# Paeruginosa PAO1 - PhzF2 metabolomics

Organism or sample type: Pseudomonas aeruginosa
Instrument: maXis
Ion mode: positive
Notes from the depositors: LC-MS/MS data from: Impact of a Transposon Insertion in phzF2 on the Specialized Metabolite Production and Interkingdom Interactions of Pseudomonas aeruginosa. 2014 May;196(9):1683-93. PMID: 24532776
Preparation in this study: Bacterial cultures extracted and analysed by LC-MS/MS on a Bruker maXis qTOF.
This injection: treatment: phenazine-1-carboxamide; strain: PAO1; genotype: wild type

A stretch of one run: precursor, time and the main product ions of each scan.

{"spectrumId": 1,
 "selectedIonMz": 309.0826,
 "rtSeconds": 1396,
 "data": [[205.0782, 0.12], [206.0847, 0.40], [207.0892, 0.21], [217.0763, 0.12], [234.0783, 0.09], [235.0844, 0.14], [236.0743, 0.10], [263.0826, 1.00], [264.0839, 0.17], [265.0845, 0.11]]}

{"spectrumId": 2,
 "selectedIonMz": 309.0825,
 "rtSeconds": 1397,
 "data": [[180.0831, 0.12], [206.0856, 0.26], [207.0893, 0.17], [208.0777, 0.06], [233.0724, 0.07], [234.0801, 0.06], [235.0870, 0.20], [246.0801, 0.06], [263.0824, 1.00], [264.0857, 0.18]]}

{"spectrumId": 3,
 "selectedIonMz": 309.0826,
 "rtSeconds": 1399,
 "data": [[137.0078, 0.11], [180.0815, 0.14], [205.0790, 0.11], [206.0849, 0.47], [207.0888, 0.18], [217.0749, 0.16], [232.0645, 0.10], [235.0857, 0.11], [263.0826, 1.00], [264.0859, 0.22]]}

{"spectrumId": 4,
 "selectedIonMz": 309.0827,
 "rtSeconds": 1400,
 "data": [[137.0085, 0.10], [159.0841, 0.06], [192.0683, 0.06], [206.0826, 0.24], [217.0802, 0.07], [235.0852, 0.17], [245.0719, 0.12], [263.0823, 1.00], [264.0849, 0.21], [265.0947, 0.14]]}

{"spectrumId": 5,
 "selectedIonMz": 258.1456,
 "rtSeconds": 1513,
 "data": [[146.0611, 0.17], [159.0666, 0.17], [175.0621, 0.13], [183.0675, 0.29], [184.0764, 0.52], [186.0545, 0.29], [198.0913, 1.00], [199.0967, 0.16], [212.1051, 0.17], [258.1494, 0.20]]}

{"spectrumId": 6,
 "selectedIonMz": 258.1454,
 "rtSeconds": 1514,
 "data": [[158.0618, 0.28], [159.0671, 0.28], [162.0552, 0.18], [183.0686, 0.35], [184.0757, 0.89], [186.0549, 0.26], [186.0892, 0.19], [198.0913, 1.00], [212.1064, 0.31], [258.1462, 0.24]]}

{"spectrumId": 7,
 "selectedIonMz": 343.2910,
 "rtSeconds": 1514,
 "data": [[95.0814, 0.05], [109.1050, 0.05], [139.0336, 0.05], [170.0584, 0.04], [183.1741, 0.12], [194.9455, 0.05], [195.0724, 0.05], [208.8889, 0.05], [240.2324, 1.00], [241.2368, 0.21]]}

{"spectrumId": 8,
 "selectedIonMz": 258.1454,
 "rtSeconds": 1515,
 "data": [[158.0609, 0.26], [159.0684, 0.28], [172.0761, 0.25], [183.0686, 0.28], [184.0762, 0.79], [185.0823, 0.17], [186.0556, 0.16], [198.0910, 1.00], [199.0956, 0.22], [212.1072, 0.18]]}

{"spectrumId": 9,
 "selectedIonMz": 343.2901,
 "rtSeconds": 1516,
 "data": [[109.1006, 0.06], [183.1741, 0.12], [184.1760, 0.03], [240.2328, 1.00], [241.2337, 0.20]]}

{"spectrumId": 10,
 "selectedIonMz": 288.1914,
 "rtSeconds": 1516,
 "data": [[132.0890, 0.08], [134.9864, 0.08], [159.0680, 0.99], [160.0751, 0.23], [172.0773, 0.19], [184.0768, 0.12], [185.0840, 0.16], [198.0944, 0.25], [270.1859, 1.00], [271.1882, 0.29]]}

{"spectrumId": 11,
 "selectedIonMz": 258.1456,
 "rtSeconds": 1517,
 "data": [[158.0609, 0.20], [159.0682, 0.30], [172.0769, 0.16], [183.0690, 0.46], [184.0764, 0.91], [185.0820, 0.17], [186.0555, 0.17], [198.0925, 1.00], [199.0962, 0.29], [258.1488, 0.18]]}

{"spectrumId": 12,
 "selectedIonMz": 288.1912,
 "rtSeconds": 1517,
 "data": [[158.0623, 0.08], [159.0684, 0.86], [160.0758, 0.22], [161.0765, 0.08], [172.0772, 0.27], [185.0826, 0.13], [186.0934, 0.10], [198.0957, 0.13], [270.1854, 1.00], [271.1868, 0.22]]}

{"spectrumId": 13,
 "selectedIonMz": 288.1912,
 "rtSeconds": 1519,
 "data": [[159.0690, 0.68], [172.0755, 0.33], [173.0804, 0.12], [184.0761, 0.12], [185.0840, 0.16], [186.0935, 0.16], [198.0907, 0.13], [199.0991, 0.14], [270.1866, 1.00], [271.1906, 0.22]]}

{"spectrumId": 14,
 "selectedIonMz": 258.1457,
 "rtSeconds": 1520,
 "data": [[132.0452, 0.13], [158.0612, 0.19], [159.0694, 0.29], [172.0774, 0.15], [183.0683, 0.28], [184.0764, 0.85], [185.0813, 0.14], [198.0920, 1.00], [199.0957, 0.13], [212.1075, 0.27]]}

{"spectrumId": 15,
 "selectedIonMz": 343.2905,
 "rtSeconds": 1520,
 "data": [[95.0840, 0.04], [109.1037, 0.04], [123.1161, 0.03], [183.1735, 0.11], [240.2330, 1.00], [241.2370, 0.14]]}

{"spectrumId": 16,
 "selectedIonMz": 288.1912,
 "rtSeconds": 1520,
 "data": [[158.0584, 0.10], [159.0678, 0.76], [160.0749, 0.15], [161.0746, 0.09], [172.0766, 0.25], [173.0847, 0.09], [186.0917, 0.16], [199.0984, 0.08], [270.1848, 1.00], [271.1862, 0.25]]}

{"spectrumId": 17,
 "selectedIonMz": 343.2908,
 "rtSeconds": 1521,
 "data": [[165.1667, 0.05], [183.1751, 0.15], [240.2334, 1.00], [240.2949, 0.04], [241.2361, 0.16], [242.2369, 0.05]]}

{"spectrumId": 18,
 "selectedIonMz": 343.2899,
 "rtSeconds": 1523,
 "data": [[95.0876, 0.05], [109.0996, 0.07], [123.1151, 0.04], [154.9459, 0.04], [172.0404, 0.04], [183.1723, 0.16], [240.2329, 1.00], [241.2371, 0.24], [242.2379, 0.08], [268.0192, 0.05]]}

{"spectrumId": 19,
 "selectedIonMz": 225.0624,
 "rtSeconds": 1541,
 "data": [[128.0502, 0.07], [152.0479, 0.07], [153.0457, 0.06], [179.0606, 1.00], [180.0636, 0.21], [181.0758, 0.06], [197.0718, 0.13], [207.0554, 0.22], [208.0668, 0.07], [225.0653, 0.07]]}

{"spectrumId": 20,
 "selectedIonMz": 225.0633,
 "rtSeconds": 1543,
 "data": [[152.0512, 0.10], [170.0601, 0.03], [171.0555, 0.05], [179.0616, 1.00], [180.0626, 0.28], [181.0688, 0.04], [197.0703, 0.12], [207.0557, 0.13], [225.0623, 0.03]]}

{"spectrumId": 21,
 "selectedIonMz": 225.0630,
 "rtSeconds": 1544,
 "data": [[152.0499, 0.08], [153.0448, 0.05], [171.0567, 0.06], [179.0613, 1.00], [180.0638, 0.16], [181.0749, 0.03], [197.0722, 0.12], [207.0562, 0.17], [208.0579, 0.05]]}

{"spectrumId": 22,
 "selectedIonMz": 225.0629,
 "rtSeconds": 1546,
 "data": [[152.0513, 0.06], [170.0582, 0.03], [179.0616, 1.00], [180.0639, 0.18], [197.0733, 0.10], [207.0564, 0.10], [208.0572, 0.04]]}

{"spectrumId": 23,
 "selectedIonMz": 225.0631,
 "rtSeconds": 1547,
 "data": [[152.0508, 0.05], [153.0464, 0.04], [179.0613, 1.00], [180.0641, 0.19], [197.0724, 0.06], [207.0560, 0.13]]}

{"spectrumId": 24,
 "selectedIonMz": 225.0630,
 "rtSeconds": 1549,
 "data": [[152.0497, 0.05], [179.0612, 1.00], [180.0639, 0.16], [197.0729, 0.06], [207.0568, 0.12]]}

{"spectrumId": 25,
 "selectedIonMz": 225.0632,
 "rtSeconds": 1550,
 "data": [[152.0502, 0.05], [171.0562, 0.04], [179.0617, 1.00], [180.0641, 0.16], [197.0716, 0.06], [207.0559, 0.12], [208.0607, 0.04]]}

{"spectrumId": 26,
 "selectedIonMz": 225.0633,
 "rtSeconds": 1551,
 "data": [[152.0504, 0.03], [153.0453, 0.03], [171.0569, 0.04], [179.0618, 1.00], [180.0636, 0.16], [197.0722, 0.08], [207.0563, 0.16], [225.0667, 0.03]]}

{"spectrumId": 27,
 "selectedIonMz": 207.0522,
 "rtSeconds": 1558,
 "data": [[102.0387, 0.07], [128.0505, 0.12], [130.0410, 0.09], [152.0504, 0.34], [153.0463, 0.25], [170.0572, 0.20], [171.0589, 0.20], [179.0608, 1.00], [180.0611, 0.25], [197.0725, 0.10]]}

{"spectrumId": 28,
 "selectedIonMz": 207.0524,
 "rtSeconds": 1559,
 "data": [[128.0474, 0.06], [129.0454, 0.07], [152.0510, 0.22], [153.0459, 0.20], [154.0523, 0.06], [170.0592, 0.19], [171.0587, 0.07], [179.0604, 1.00], [179.1486, 0.05], [180.0629, 0.25]]}

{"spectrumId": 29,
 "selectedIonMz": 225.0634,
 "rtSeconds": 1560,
 "data": [[152.0500, 0.04], [179.0615, 1.00], [180.0642, 0.12], [197.0721, 0.05], [207.0560, 0.11]]}

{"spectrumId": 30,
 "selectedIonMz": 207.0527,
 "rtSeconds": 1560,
 "data": [[128.0490, 0.13], [130.0420, 0.11], [152.0495, 0.37], [153.0454, 0.27], [154.0462, 0.13], [170.0602, 0.13], [171.0554, 0.12], [179.0609, 1.00], [180.0620, 0.10], [197.0716, 0.06]]}

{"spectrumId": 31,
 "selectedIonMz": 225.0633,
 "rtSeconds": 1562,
 "data": [[152.0499, 0.04], [179.0616, 1.00], [180.0639, 0.13], [197.0720, 0.04], [207.0566, 0.12]]}

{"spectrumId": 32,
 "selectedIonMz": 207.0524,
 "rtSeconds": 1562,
 "data": [[125.0401, 0.05], [129.0445, 0.06], [130.0411, 0.05], [152.0498, 0.21], [153.0470, 0.20], [154.0479, 0.05], [170.0625, 0.09], [171.0586, 0.15], [179.0608, 1.00], [180.0639, 0.09]]}

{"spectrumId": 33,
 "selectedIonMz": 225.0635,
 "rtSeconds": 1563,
 "data": [[152.0503, 0.05], [179.0617, 1.00], [180.0641, 0.11], [197.0718, 0.05], [207.0560, 0.11]]}

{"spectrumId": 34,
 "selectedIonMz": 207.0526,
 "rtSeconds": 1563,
 "data": [[125.0399, 0.09], [128.0500, 0.08], [130.0405, 0.09], [152.0498, 0.49], [153.0466, 0.23], [154.0464, 0.08], [170.0591, 0.21], [171.0552, 0.16], [179.0612, 1.00], [180.0616, 0.20]]}

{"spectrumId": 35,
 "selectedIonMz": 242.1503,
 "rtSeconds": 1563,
 "data": [[159.0685, 0.27], [160.0741, 0.08], [168.0806, 0.18], [172.0773, 0.13], [184.0762, 1.00], [185.0844, 0.43], [186.0877, 0.09], [198.0993, 0.08], [199.1091, 0.06], [242.1533, 0.24]]}

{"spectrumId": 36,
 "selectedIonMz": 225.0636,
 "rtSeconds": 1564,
 "data": [[152.0504, 0.05], [179.0618, 1.00], [180.0642, 0.12], [197.0717, 0.04], [207.0565, 0.11]]}

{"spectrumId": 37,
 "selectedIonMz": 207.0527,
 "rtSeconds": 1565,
 "data": [[125.0381, 0.08], [128.0506, 0.12], [129.0459, 0.08], [130.0410, 0.08], [152.0497, 0.32], [153.0463, 0.15], [170.0614, 0.17], [171.0579, 0.24], [179.0613, 1.00], [180.0632, 0.28]]}

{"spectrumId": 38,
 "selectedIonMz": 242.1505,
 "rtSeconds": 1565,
 "data": [[159.0683, 0.42], [160.0702, 0.11], [168.0808, 0.23], [171.0627, 0.06], [172.0786, 0.25], [184.0763, 1.00], [185.0827, 0.53], [186.0895, 0.20], [198.0886, 0.08], [242.1542, 0.38]]}

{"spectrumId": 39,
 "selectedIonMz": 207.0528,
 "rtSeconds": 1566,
 "data": [[125.0390, 0.09], [128.0510, 0.08], [129.0442, 0.07], [152.0501, 0.47], [153.0461, 0.24], [170.0616, 0.26], [171.0574, 0.15], [179.0611, 1.00], [180.0622, 0.15], [197.0717, 0.06]]}

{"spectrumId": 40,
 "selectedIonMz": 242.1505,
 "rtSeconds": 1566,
 "data": [[120.0403, 0.06], [159.0684, 0.64], [160.0726, 0.09], [168.0806, 0.16], [172.0764, 0.28], [173.0846, 0.06], [184.0764, 1.00], [185.0837, 0.36], [186.0879, 0.08], [242.1538, 0.27]]}

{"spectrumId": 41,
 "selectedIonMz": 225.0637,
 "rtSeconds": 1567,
 "data": [[152.0503, 0.05], [179.0619, 1.00], [180.0644, 0.14], [197.0721, 0.04], [207.0563, 0.12]]}

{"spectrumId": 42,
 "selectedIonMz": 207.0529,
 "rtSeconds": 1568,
 "data": [[102.0353, 0.07], [125.0389, 0.06], [128.0489, 0.10], [152.0501, 0.26], [153.0463, 0.21], [170.0608, 0.11], [171.0582, 0.18], [178.0544, 0.09], [179.0611, 1.00], [180.0624, 0.15]]}

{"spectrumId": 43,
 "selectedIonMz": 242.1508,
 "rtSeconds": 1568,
 "data": [[130.0631, 0.04], [159.0686, 0.71], [160.0745, 0.14], [168.0815, 0.13], [172.0771, 0.32], [173.0863, 0.05], [184.0768, 1.00], [185.0834, 0.38], [186.0899, 0.12], [198.0902, 0.05]]}

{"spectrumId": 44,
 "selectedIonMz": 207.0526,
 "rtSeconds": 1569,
 "data": [[125.0384, 0.05], [128.0500, 0.08], [130.0416, 0.06], [152.0500, 0.28], [153.0474, 0.15], [170.0603, 0.20], [171.0570, 0.14], [178.0540, 0.05], [179.0604, 1.00], [180.0619, 0.19]]}

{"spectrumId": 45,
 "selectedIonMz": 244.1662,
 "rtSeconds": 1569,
 "data": [[159.0682, 1.00], [160.0722, 0.19], [168.0814, 0.06], [172.0762, 0.33], [173.0811, 0.06], [184.0757, 0.38], [185.0824, 0.15], [186.0897, 0.04], [242.1541, 0.06], [244.1701, 0.97]]}

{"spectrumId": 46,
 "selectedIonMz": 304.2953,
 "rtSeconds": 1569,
 "data": [[91.0536, 0.49], [159.0691, 0.21], [160.0776, 0.15], [162.0544, 0.21], [176.0717, 0.15], [184.0756, 0.34], [198.0931, 0.36], [212.2384, 0.31], [286.1792, 1.00], [287.1870, 0.14]]}

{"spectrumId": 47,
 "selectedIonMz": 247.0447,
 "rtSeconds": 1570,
 "data": [[130.0677, 0.09], [145.0504, 0.12], [159.0680, 0.76], [160.0717, 1.00], [161.0773, 0.14], [172.0775, 0.12], [173.0817, 0.25], [174.0910, 0.11], [244.1662, 0.24], [245.1736, 0.99]]}

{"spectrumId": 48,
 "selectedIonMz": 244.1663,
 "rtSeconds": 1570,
 "data": [[130.0649, 0.05], [159.0688, 1.00], [160.0730, 0.17], [172.0764, 0.27], [173.0826, 0.09], [184.0762, 0.19], [185.0826, 0.07]]}

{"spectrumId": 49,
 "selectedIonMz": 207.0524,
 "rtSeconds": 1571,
 "data": [[125.0382, 0.10], [129.0434, 0.07], [130.0405, 0.08], [152.0503, 0.30], [153.0465, 0.17], [154.0426, 0.08], [170.0605, 0.15], [171.0551, 0.20], [179.0616, 1.00], [180.0616, 0.23]]}

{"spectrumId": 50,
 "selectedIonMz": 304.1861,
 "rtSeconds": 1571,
 "data": [[159.0662, 0.08], [162.0522, 0.06], [176.0751, 0.11], [184.0766, 0.05], [185.0850, 0.06], [188.0718, 0.05], [212.2382, 0.20], [247.0491, 0.09], [286.1813, 1.00], [287.1841, 0.20]]}

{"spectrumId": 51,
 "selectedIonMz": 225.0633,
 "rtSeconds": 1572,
 "data": [[152.0504, 0.05], [179.0618, 1.00], [180.0638, 0.13], [197.0716, 0.06], [207.0558, 0.12]]}

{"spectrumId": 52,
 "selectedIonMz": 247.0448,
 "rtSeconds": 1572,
 "data": [[146.0632, 0.06], [159.0685, 0.53], [160.0722, 0.70], [161.0742, 0.06], [172.0754, 0.14], [173.0799, 0.31], [174.0856, 0.14], [178.0513, 0.06], [244.1693, 0.24], [245.1742, 1.00]]}

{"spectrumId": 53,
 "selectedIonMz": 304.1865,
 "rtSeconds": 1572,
 "data": [[130.0688, 0.17], [158.0611, 0.21], [159.0673, 0.89], [172.0736, 0.21], [176.0700, 0.27], [184.0768, 0.26], [188.0662, 0.16], [198.0922, 0.26], [286.1806, 1.00], [287.1826, 0.22]]}

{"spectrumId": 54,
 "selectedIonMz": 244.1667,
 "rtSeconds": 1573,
 "data": [[159.0689, 1.00], [160.0727, 0.12], [172.0767, 0.19], [173.0829, 0.06], [244.1706, 0.81]]}

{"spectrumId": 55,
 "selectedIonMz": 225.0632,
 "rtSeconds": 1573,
 "data": [[152.0497, 0.09], [153.0467, 0.04], [171.0555, 0.05], [179.0612, 1.00], [180.0634, 0.15], [197.0720, 0.08], [207.0555, 0.18]]}

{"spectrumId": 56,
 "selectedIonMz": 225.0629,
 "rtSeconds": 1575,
 "data": [[152.0505, 0.05], [171.0574, 0.05], [179.0608, 1.00], [180.0634, 0.21], [197.0714, 0.15], [198.0715, 0.03], [207.0568, 0.14], [208.0589, 0.04], [225.0665, 0.03]]}

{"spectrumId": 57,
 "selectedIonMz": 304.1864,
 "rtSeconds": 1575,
 "data": [[130.0642, 0.18], [132.0456, 0.22], [159.0682, 0.79], [160.0751, 0.17], [162.0553, 0.21], [176.0697, 0.29], [184.0749, 0.23], [198.0913, 0.32], [286.1802, 1.00], [287.1822, 0.42]]}

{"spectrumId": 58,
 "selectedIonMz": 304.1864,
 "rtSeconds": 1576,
 "data": [[158.0608, 0.22], [159.0677, 0.60], [162.0560, 0.23], [174.0522, 0.16], [184.0775, 0.25], [188.0706, 0.16], [198.0903, 0.31], [199.0987, 0.18], [286.1804, 1.00], [287.1827, 0.28]]}

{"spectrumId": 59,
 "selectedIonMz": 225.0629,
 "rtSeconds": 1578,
 "data": [[100.9771, 0.06], [129.0444, 0.05], [152.0504, 0.11], [179.0611, 1.00], [180.0628, 0.23], [197.0693, 0.12], [198.0755, 0.06], [207.0571, 0.18], [208.0529, 0.09], [225.0668, 0.09]]}

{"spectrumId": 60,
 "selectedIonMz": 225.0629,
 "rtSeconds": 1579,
 "data": [[97.9708, 0.06], [132.9611, 0.06], [152.0523, 0.12], [178.9968, 0.06], [179.0616, 1.00], [180.0640, 0.11], [193.1084, 0.07], [197.0679, 0.10], [202.9797, 0.06], [207.0584, 0.20]]}

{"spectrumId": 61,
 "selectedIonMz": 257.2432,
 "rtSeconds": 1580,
 "data": [[144.0442, 0.05], [158.0613, 0.07], [159.0691, 1.00], [162.0556, 0.18], [172.0774, 0.22], [175.0635, 0.06], [176.0713, 0.05], [186.0919, 0.33], [200.1080, 0.06], [214.1231, 0.05]]}

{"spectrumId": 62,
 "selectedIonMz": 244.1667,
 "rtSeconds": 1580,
 "data": [[159.0686, 1.00], [160.0732, 0.14], [172.0765, 0.29], [173.0833, 0.09], [244.1705, 0.85]]}

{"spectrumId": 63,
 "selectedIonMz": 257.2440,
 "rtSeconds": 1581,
 "data": [[144.0461, 0.05], [158.0611, 0.13], [159.0689, 1.00], [162.0560, 0.27], [172.0764, 0.25], [173.0838, 0.05], [175.0634, 0.05], [186.0930, 0.32], [200.1087, 0.05], [214.1237, 0.05]]}

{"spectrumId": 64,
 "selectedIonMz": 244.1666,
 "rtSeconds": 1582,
 "data": [[146.0597, 0.05], [147.0665, 0.03], [159.0683, 1.00], [160.0725, 0.17], [172.0769, 0.23], [173.0835, 0.09], [186.0883, 0.04], [244.1705, 0.71]]}

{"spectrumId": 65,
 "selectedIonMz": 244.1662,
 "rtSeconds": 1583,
 "data": [[81.9796, 0.05], [120.0436, 0.05], [131.0697, 0.04], [159.0692, 1.00], [160.0714, 0.12], [172.0766, 0.30], [173.0831, 0.11], [174.0872, 0.06], [184.0738, 0.06], [230.1082, 0.04]]}

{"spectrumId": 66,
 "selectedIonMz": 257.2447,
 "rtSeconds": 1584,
 "data": [[144.0454, 0.04], [158.0607, 0.08], [159.0693, 1.00], [162.0556, 0.20], [172.0768, 0.22], [175.0634, 0.06], [186.0923, 0.33], [200.1082, 0.04], [214.1232, 0.03]]}

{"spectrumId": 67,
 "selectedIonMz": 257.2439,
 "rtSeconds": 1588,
 "data": [[130.0658, 0.05], [144.0450, 0.07], [158.0614, 0.08], [159.0686, 1.00], [162.0553, 0.25], [172.0765, 0.26], [175.0636, 0.04], [186.0921, 0.37], [200.1073, 0.04], [214.1221, 0.05]]}

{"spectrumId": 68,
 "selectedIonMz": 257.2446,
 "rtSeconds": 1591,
 "data": [[116.0516, 0.08], [144.0452, 0.06], [158.0614, 0.07], [159.0688, 1.00], [162.0555, 0.31], [172.0763, 0.28], [173.0853, 0.06], [176.0723, 0.06], [186.0913, 0.43], [214.1220, 0.07]]}

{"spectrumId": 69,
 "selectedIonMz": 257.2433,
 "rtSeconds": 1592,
 "data": [[117.0608, 0.03], [158.0632, 0.13], [159.0682, 1.00], [162.0563, 0.22], [172.0763, 0.17], [173.0909, 0.04], [175.0664, 0.07], [186.0916, 0.40], [200.1065, 0.05], [214.1214, 0.07]]}

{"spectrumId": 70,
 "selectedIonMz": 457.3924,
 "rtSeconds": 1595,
 "data": [[114.0572, 0.14], [116.0720, 1.00], [158.0815, 0.55], [159.0854, 0.14], [265.2512, 0.17], [380.3182, 0.32], [381.3199, 0.15], [398.3249, 0.70], [399.3310, 0.27], [400.3260, 0.13]]}

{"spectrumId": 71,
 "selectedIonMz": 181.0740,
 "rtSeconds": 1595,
 "data": [[137.0969, 0.05], [152.1051, 0.05], [153.0522, 0.05], [154.0619, 0.04], [155.0621, 0.05], [179.0632, 0.10], [181.0766, 1.00]]}

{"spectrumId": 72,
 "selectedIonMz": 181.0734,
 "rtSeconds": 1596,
 "data": [[92.9668, 0.06], [126.0469, 0.06], [127.0565, 0.06], [129.0468, 0.05], [142.0511, 0.05], [146.0628, 0.08], [154.0650, 0.17], [155.0623, 0.05], [164.0480, 0.06], [181.0758, 1.00]]}

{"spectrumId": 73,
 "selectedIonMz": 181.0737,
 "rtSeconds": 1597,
 "data": [[102.0431, 0.03], [128.9656, 0.03], [130.0438, 0.04], [130.0618, 0.03], [147.0592, 0.03], [154.0647, 0.08], [155.0630, 0.06], [156.0665, 0.06], [179.0618, 0.10], [181.0766, 1.00]]}

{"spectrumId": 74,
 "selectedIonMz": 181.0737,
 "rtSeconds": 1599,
 "data": [[98.0988, 0.03], [102.0329, 0.03], [104.0493, 0.03], [127.0529, 0.03], [130.0422, 0.05], [152.0487, 0.03], [154.0637, 0.08], [155.0625, 0.06], [179.0614, 0.06], [181.0761, 1.00]]}

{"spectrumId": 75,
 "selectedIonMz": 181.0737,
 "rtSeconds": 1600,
 "data": [[102.0353, 0.03], [125.0487, 0.02], [128.0617, 0.02], [130.0382, 0.02], [133.0025, 0.02], [135.9563, 0.02], [154.0658, 0.13], [155.0634, 0.02], [179.0639, 0.04], [181.0762, 1.00]]}

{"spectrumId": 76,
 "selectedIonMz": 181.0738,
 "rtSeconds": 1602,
 "data": [[127.0541, 0.03], [128.0482, 0.03], [129.0448, 0.03], [145.0670, 0.03], [152.0487, 0.03], [153.0550, 0.02], [154.0655, 0.14], [155.0651, 0.03], [179.0628, 0.05], [181.0765, 1.00]]}

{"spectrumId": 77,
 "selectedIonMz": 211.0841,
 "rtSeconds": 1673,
 "data": [[140.0509, 0.18], [166.0659, 0.11], [168.0664, 0.14], [169.0768, 1.00], [170.0801, 0.10], [185.0730, 0.10], [192.0686, 0.16], [193.0759, 0.92], [194.0795, 0.10], [211.0878, 0.25]]}

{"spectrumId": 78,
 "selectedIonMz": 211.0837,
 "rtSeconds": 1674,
 "data": [[115.0544, 0.23], [116.0528, 0.09], [140.0499, 0.10], [141.0561, 0.08], [167.0616, 0.30], [169.0775, 1.00], [170.0803, 0.23], [193.0768, 0.66], [194.0797, 0.20], [211.0864, 0.32]]}

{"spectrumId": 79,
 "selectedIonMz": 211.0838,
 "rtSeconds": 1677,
 "data": [[115.0546, 0.11], [166.0673, 0.13], [167.0612, 0.18], [168.0685, 0.18], [169.0765, 1.00], [170.0799, 0.14], [185.0707, 0.13], [193.0762, 0.82], [194.0784, 0.12], [211.0868, 0.23]]}

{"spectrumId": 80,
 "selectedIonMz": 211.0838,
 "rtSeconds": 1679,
 "data": [[115.0544, 0.13], [140.0523, 0.06], [167.0616, 0.19], [168.0681, 0.15], [169.0767, 1.00], [170.0789, 0.11], [185.0696, 0.09], [192.0681, 0.12], [193.0769, 0.74], [194.0804, 0.21]]}

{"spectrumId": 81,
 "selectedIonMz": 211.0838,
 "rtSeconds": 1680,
 "data": [[115.0540, 0.15], [166.0661, 0.12], [167.0610, 0.27], [168.0685, 0.14], [169.0767, 1.00], [170.0789, 0.25], [192.0679, 0.17], [193.0763, 0.82], [194.0790, 0.20], [211.0868, 0.29]]}

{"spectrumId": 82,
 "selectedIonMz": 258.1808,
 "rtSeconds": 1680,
 "data": [[133.0506, 0.09], [146.0611, 0.13], [159.0685, 1.00], [160.0718, 0.16], [172.0752, 0.36], [173.0837, 0.10], [175.0589, 0.24], [185.0835, 0.22], [186.0903, 0.13], [188.1124, 0.09]]}

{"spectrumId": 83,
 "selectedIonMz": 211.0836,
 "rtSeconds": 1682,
 "data": [[140.0520, 0.10], [167.0617, 0.25], [168.0689, 0.10], [169.0771, 0.88], [170.0803, 0.23], [185.0732, 0.15], [192.0693, 0.16], [193.0764, 1.00], [194.0803, 0.10], [211.0867, 0.32]]}

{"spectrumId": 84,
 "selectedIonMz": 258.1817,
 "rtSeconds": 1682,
 "data": [[93.0684, 0.09], [145.0553, 0.07], [158.0610, 0.08], [159.0687, 1.00], [160.0707, 0.12], [161.0770, 0.07], [172.0776, 0.24], [173.0819, 0.25], [184.0768, 0.18], [214.1263, 0.08]]}

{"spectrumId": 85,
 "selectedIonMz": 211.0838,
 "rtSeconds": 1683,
 "data": [[115.0558, 0.14], [140.0507, 0.13], [167.0611, 0.16], [168.0697, 0.14], [169.0764, 1.00], [170.0824, 0.17], [185.0739, 0.10], [193.0770, 0.93], [194.0807, 0.21], [211.0864, 0.24]]}

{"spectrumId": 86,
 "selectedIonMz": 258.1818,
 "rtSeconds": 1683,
 "data": [[120.0452, 0.05], [145.0542, 0.06], [159.0691, 1.00], [160.0697, 0.15], [172.0769, 0.58], [173.0837, 0.13], [175.0649, 0.08], [184.0793, 0.09], [186.0938, 0.10], [187.0995, 0.06]]}

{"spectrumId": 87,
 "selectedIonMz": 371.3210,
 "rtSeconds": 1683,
 "data": [[104.0636, 0.04], [137.1436, 0.04], [142.1696, 0.04], [164.1167, 0.04], [164.8333, 0.04], [193.1889, 0.04], [211.2055, 0.16], [268.2636, 1.00], [269.2677, 0.20], [270.2709, 0.05]]}

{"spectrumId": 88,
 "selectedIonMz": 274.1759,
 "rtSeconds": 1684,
 "data": [[144.0409, 0.13], [158.0617, 0.17], [159.0688, 1.00], [162.0547, 0.22], [172.0780, 0.56], [175.0632, 0.11], [186.0926, 0.25], [214.1278, 0.14], [228.1378, 0.12], [274.1793, 0.39]]}

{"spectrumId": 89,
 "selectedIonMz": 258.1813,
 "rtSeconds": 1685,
 "data": [[119.0717, 0.06], [127.9649, 0.06], [130.0648, 0.11], [132.0777, 0.08], [159.0688, 1.00], [160.0716, 0.19], [172.0754, 0.45], [173.0858, 0.06], [174.0896, 0.07], [186.0886, 0.06]]}

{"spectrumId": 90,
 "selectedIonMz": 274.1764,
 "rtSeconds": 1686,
 "data": [[158.0593, 0.10], [159.0681, 1.00], [160.0694, 0.22], [162.0571, 0.29], [172.0783, 0.35], [173.0831, 0.10], [175.0617, 0.08], [186.0923, 0.31], [187.0965, 0.08], [256.1687, 0.07]]}

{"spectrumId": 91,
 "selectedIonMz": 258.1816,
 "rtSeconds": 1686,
 "data": [[118.0606, 0.06], [144.0511, 0.06], [159.0691, 1.00], [160.0730, 0.10], [163.1145, 0.06], [172.0773, 0.27], [173.0863, 0.10], [175.0605, 0.05], [177.0471, 0.06], [251.9143, 0.06]]}

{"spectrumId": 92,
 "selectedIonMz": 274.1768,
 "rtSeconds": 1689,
 "data": [[116.0485, 0.07], [130.0671, 0.08], [159.0691, 1.00], [160.0714, 0.11], [162.0551, 0.27], [172.0760, 0.21], [186.0918, 0.37], [200.1050, 0.06], [214.1244, 0.08], [274.1807, 0.47]]}

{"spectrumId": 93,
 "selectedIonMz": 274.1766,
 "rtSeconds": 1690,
 "data": [[144.0456, 0.12], [158.0584, 0.19], [159.0686, 1.00], [160.0718, 0.16], [162.0550, 0.45], [163.0585, 0.09], [172.0757, 0.30], [186.0921, 0.73], [187.0935, 0.09], [274.1795, 0.58]]}

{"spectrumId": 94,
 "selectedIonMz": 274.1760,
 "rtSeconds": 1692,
 "data": [[159.0680, 1.00], [160.0728, 0.15], [162.0549, 0.27], [172.0749, 0.16], [175.0653, 0.12], [176.0684, 0.12], [186.0920, 0.33], [187.0948, 0.11], [214.1208, 0.18], [242.1557, 0.11]]}

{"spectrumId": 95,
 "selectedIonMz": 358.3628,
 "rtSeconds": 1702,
 "data": [[106.0877, 1.00], [144.0557, 0.28], [186.0996, 0.27], [296.3263, 0.40], [314.3448, 0.39], [316.3421, 0.25], [340.3622, 0.85], [341.3669, 0.25]]}

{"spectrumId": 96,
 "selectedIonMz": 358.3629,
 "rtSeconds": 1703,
 "data": [[102.0932, 0.23], [106.0875, 1.00], [135.1066, 0.25], [296.3301, 0.20], [314.3420, 0.16], [315.3492, 0.20], [340.3569, 0.59], [340.4219, 0.22], [341.3610, 0.14]]}

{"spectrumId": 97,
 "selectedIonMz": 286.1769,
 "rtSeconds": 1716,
 "data": [[158.0609, 0.16], [159.0686, 0.26], [162.0561, 0.12], [172.0767, 0.14], [183.0688, 0.13], [184.0769, 0.72], [185.0834, 0.21], [186.0555, 0.16], [198.0927, 1.00], [199.0967, 0.13]]}

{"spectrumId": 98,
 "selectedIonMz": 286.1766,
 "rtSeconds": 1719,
 "data": [[158.0607, 0.20], [159.0685, 0.32], [172.0770, 0.22], [184.0766, 0.88], [185.0832, 0.24], [186.0563, 0.19], [198.0926, 1.00], [199.0963, 0.16], [212.1079, 0.14], [240.1385, 0.17]]}

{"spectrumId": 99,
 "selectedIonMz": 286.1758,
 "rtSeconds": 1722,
 "data": [[158.0609, 0.22], [159.0680, 0.43], [162.0553, 0.27], [172.0770, 0.31], [183.0674, 0.28], [184.0766, 0.73], [198.0913, 1.00], [199.0989, 0.21], [212.1066, 0.25], [240.1395, 0.23]]}

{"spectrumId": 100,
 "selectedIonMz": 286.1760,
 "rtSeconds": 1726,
 "data": [[158.0623, 0.24], [159.0689, 0.52], [162.0570, 0.24], [172.0754, 0.30], [175.0620, 0.25], [184.0753, 0.60], [185.0844, 0.32], [198.0917, 1.00], [212.1069, 0.22], [286.1797, 0.43]]}

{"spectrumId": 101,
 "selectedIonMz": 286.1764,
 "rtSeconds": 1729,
 "data": [[158.0596, 0.44], [159.0684, 0.51], [162.0558, 0.39], [172.0757, 0.45], [175.0631, 0.30], [176.0722, 0.22], [184.0760, 0.71], [185.0800, 0.29], [198.0916, 1.00], [286.1804, 0.51]]}

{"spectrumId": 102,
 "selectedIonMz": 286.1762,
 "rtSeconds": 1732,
 "data": [[158.0607, 0.57], [159.0683, 0.47], [162.0552, 0.21], [172.0761, 0.29], [175.0633, 0.20], [184.0759, 0.67], [185.0821, 0.21], [186.0564, 0.28], [198.0917, 1.00], [286.1802, 0.38]]}

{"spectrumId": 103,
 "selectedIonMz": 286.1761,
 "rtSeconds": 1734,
 "data": [[146.0627, 0.26], [158.0621, 0.29], [159.0681, 0.34], [172.0767, 0.22], [183.0689, 0.36], [184.0769, 0.70], [185.0830, 0.22], [198.0909, 1.00], [212.1075, 0.17], [240.1391, 0.20]]}

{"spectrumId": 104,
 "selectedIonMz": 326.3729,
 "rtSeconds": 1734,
 "data": [[97.0990, 0.12], [121.1046, 0.11], [125.9865, 0.11], [184.0779, 0.08], [184.2052, 0.19], [186.2212, 1.00], [187.2263, 0.14], [197.0800, 0.12], [295.0859, 0.11]]}

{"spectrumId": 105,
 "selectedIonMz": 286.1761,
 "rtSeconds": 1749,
 "data": [[146.0616, 0.40], [158.0604, 0.59], [159.0677, 1.00], [160.0753, 0.54], [162.0556, 0.49], [172.0777, 0.64], [184.0778, 0.74], [185.0823, 0.38], [198.0927, 0.61], [212.1088, 0.38]]}

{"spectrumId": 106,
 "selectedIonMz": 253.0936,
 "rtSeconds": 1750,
 "data": [[109.1027, 0.06], [130.0494, 0.07], [170.0559, 0.06], [179.0617, 1.00], [180.0638, 0.18], [193.0036, 0.07], [197.0661, 0.05], [207.0555, 0.56], [208.0550, 0.06], [225.0619, 0.06]]}

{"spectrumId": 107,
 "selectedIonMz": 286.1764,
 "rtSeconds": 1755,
 "data": [[158.0604, 0.78], [159.0685, 1.00], [162.0550, 0.51], [172.0767, 0.54], [174.0558, 0.30], [175.0629, 0.48], [184.0763, 0.98], [185.0830, 0.32], [198.0919, 0.60], [286.1798, 0.65]]}

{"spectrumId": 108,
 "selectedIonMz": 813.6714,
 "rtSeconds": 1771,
 "data": [[124.9996, 0.06], [129.9882, 0.06], [158.9585, 0.12], [184.0736, 1.00], [185.0738, 0.17], [265.9782, 0.06], [316.0909, 0.06], [332.9533, 0.06], [649.1100, 0.07], [810.5972, 0.05]]}

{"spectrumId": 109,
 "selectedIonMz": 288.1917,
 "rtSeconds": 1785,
 "data": [[158.0617, 0.19], [159.0698, 1.00], [160.0741, 0.34], [162.0550, 0.65], [172.0787, 0.48], [173.0821, 0.28], [175.0678, 0.15], [186.0914, 0.78], [188.0688, 0.18], [214.1223, 0.21]]}

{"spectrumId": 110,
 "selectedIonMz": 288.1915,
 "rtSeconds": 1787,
 "data": [[158.0587, 0.11], [159.0680, 1.00], [160.0713, 0.12], [162.0561, 0.38], [163.0594, 0.06], [172.0771, 0.21], [173.0823, 0.07], [186.0919, 0.23], [200.1083, 0.08], [214.1237, 0.08]]}

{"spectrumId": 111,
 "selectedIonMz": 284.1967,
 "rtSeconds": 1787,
 "data": [[146.0578, 0.09], [159.0686, 1.00], [160.0748, 0.22], [172.0760, 0.37], [173.0804, 0.23], [186.0911, 0.22], [198.0923, 0.18], [199.0932, 0.12], [212.1104, 0.13], [228.1516, 0.10]]}

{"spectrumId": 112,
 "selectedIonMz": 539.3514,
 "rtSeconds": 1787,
 "data": [[267.1472, 0.06], [270.1860, 1.00], [271.1873, 0.23], [272.1988, 0.19], [273.2020, 0.05], [297.1904, 0.05], [310.7232, 0.06], [451.4977, 0.05]]}

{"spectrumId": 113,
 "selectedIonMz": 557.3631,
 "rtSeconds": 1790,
 "data": [[126.0581, 0.06], [162.0548, 0.06], [270.1858, 0.65], [270.2275, 0.07], [271.1877, 0.22], [272.2017, 0.76], [272.3202, 0.08], [273.2051, 0.19], [288.1971, 1.00], [289.1961, 0.19]]}

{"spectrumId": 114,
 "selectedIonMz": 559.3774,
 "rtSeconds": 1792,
 "data": [[158.9628, 0.07], [270.1850, 0.29], [271.1918, 0.11], [272.2019, 1.00], [273.2008, 0.18], [288.1971, 0.80], [289.2024, 0.30], [290.1934, 0.03], [291.2122, 0.04]]}

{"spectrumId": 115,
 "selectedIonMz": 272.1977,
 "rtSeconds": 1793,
 "data": [[159.0692, 1.00], [160.0737, 0.11], [172.0769, 0.38], [173.0830, 0.10], [184.0768, 0.17], [185.0837, 0.10], [186.0911, 0.07], [270.1864, 0.08]]}

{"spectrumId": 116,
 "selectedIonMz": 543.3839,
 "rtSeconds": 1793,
 "data": [[137.0411, 0.04], [152.1052, 0.04], [252.1636, 0.05], [270.1871, 0.12], [271.1892, 0.06], [272.2015, 1.00], [273.2049, 0.12], [274.2075, 0.07], [314.0831, 0.04], [387.2260, 0.04]]}

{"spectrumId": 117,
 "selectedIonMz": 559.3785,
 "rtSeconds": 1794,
 "data": [[215.7994, 0.03], [270.1876, 0.11], [272.2026, 1.00], [273.2050, 0.13], [274.2056, 0.05], [288.1971, 0.62], [289.1972, 0.12], [304.2555, 0.03]]}

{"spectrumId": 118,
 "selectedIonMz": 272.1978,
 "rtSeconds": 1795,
 "data": [[159.0689, 1.00], [160.0734, 0.12], [172.0767, 0.35], [173.0823, 0.09], [184.0750, 0.03], [186.0914, 0.04]]}
